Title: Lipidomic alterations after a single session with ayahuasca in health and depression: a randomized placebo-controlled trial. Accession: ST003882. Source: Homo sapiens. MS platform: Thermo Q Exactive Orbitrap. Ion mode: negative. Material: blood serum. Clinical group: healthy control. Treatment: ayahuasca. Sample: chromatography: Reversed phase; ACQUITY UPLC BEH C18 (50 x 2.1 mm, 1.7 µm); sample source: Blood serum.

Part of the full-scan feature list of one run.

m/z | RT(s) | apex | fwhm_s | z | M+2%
466.3541 | 512 | 2.0e5 | 4 | - | -
694.2481 | 512 | 1.8e5 | 10 | - | -
418.9138 | 512 | 1.6e5 | 18 | - | -
685.5999 | 512 | 1.5e5 | 8 | - | -
301.1656 | 512 | 1.4e5 | 7 | - | -
830.5915 | 512 | 1.3e5 | 4 | - | -
554.3474 | 512 | 1.2e5 | 5 | - | -
423.3843 | 512 | 3.2e5 | 27 | - | -
509.3568 | 512 | 3.0e5 | 11 | - | -
202.0295 | 512 | 2.4e5 | 4 | - | -
300.0808 | 512 | 1.9e5 | 7 | - | -
660.5537 | 512 | 1.8e5 | 40 | - | -
519.3500 | 512 | 1.4e5 | 11 | - | -
441.0189 | 512 | 1.4e5 | 5 | - | -
173.0819 | 512 | 1.4e5 | 8 | - | -
448.2910 | 512 | 1.2e5 | 10 | - | -
603.3070 | 512 | 1.2e5 | 7 | - | -
479.3063 | 512 | 1.2e5 | 11 | - | -
271.1190 | 513 | 1.3e5 | 7 | - | -
215.1653 | 513 | 1.1e5 | 9 | - | -
225.1132 | 514 | 1.8e5 | 7 | - | -
487.2096 | 514 | 1.7e5 | 12 | - | -
255.1238 | 514 | 1.5e5 | 5 | - | -
446.2608 | 514 | 1.5e5 | 4 | - | -
243.1603 | 514 | 1.4e5 | 9 | - | -
360.0169 | 514 | 1.4e5 | 7 | - | -
302.9991 | 515 | 1.9e5 | 17 | - | -
345.1554 | 515 | 1.8e5 | 10 | - | -
276.9431 | 515 | 1.6e5 | 9 | - | -
116.0801 | 515 | 1.1e5 | 9 | - | -
125.0432 | 515 | 1.0e5 | 7 | - | -
271.2284 | 515 | 1.6e5 | 4 | - | -
809.5183 | 515 | 1.2e5 | 4 | - | -
213.0154 | 515 | 1.2e5 | 8 | - | -
449.0991 | 516 | 2.0e5 | 10 | - | -
390.9143 | 516 | 1.5e5 | 6 | - | -
279.9180 | 517 | 4.5e5 | 5 | - | -
217.0876 | 517 | 1.6e5 | 46 | - | -
311.9017 | 517 | 1.5e5 | 12 | - | -
637.3049 | 517 | 1.4e5 | 5 | - | -
